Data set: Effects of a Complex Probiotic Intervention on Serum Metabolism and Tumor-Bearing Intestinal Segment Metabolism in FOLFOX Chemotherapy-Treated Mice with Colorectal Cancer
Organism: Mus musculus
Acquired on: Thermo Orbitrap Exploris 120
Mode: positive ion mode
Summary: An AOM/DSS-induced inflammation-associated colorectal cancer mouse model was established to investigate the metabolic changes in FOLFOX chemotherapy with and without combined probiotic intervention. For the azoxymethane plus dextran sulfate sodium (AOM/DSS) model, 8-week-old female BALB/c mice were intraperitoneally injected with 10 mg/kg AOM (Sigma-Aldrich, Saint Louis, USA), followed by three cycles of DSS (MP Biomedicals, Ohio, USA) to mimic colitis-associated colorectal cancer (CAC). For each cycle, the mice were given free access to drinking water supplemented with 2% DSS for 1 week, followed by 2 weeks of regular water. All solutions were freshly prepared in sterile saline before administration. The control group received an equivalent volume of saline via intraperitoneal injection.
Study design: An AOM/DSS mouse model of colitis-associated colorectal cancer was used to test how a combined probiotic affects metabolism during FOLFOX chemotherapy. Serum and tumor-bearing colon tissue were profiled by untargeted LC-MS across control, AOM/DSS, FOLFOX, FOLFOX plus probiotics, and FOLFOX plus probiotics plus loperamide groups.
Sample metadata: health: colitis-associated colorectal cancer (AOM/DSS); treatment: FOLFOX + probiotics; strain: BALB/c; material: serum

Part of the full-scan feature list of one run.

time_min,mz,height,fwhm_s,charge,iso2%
4.42,288.167,8.6e4,5,-,-
4.42,158.104,8.6e4,16,-,-
4.43,404.176,7.3e4,6,-,-
4.43,239.187,6.3e4,54,-,-
4.43,175.129,5.0e4,16,-,-
4.44,712.832,6.6e5,5,2,-
4.44,332.193,2.0e5,7,1,-
4.44,255.134,1.1e5,15,-,-
4.46,662.308,3.2e5,4,2,-
4.46,874.891,1.0e5,3,2,-
4.46,723.822,8.1e4,3,2,-
4.46,144.928,6.3e4,37,-,-
4.46,239.139,5.6e4,30,-,-
4.47,337.172,6.2e5,11,1,-
4.47,177.123,3.2e5,46,1,-
4.47,225.124,2.0e5,12,-,-
4.47,149.129,1.6e5,4,-,-
4.47,405.162,1.4e5,4,-,-
4.49,156.068,1.6e5,12,-,-
4.50,172.923,6.3e4,34,-,-
4.50,200.041,4.8e4,35,-,-
4.51,107.967,5.1e4,36,-,-
4.53,783.335,3.9e5,4,2,-
4.53,791.847,2.3e5,4,-,-
4.53,794.326,2.1e5,3,2,-
4.54,110.071,1.7e6,20,-,-
4.54,233.150,1.6e6,3,1,-
4.54,790.882,2.9e5,5,2,-
4.54,527.590,7.6e4,4,-,-
4.55,295.150,2.5e5,13,-,-
4.55,740.358,2.2e5,3,2,-
4.55,805.849,1.6e5,2,1,-
4.55,318.130,1.3e5,46,-,-
4.55,170.083,6.7e4,65,-,-
4.55,194.033,4.6e4,30,-,-
4.56,770.345,1.8e6,4,2,-
4.56,831.860,1.3e6,4,2,-
4.56,861.385,8.6e5,3,2,-
4.56,781.336,3.4e5,4,2,-
4.56,839.847,2.9e5,4,2,-
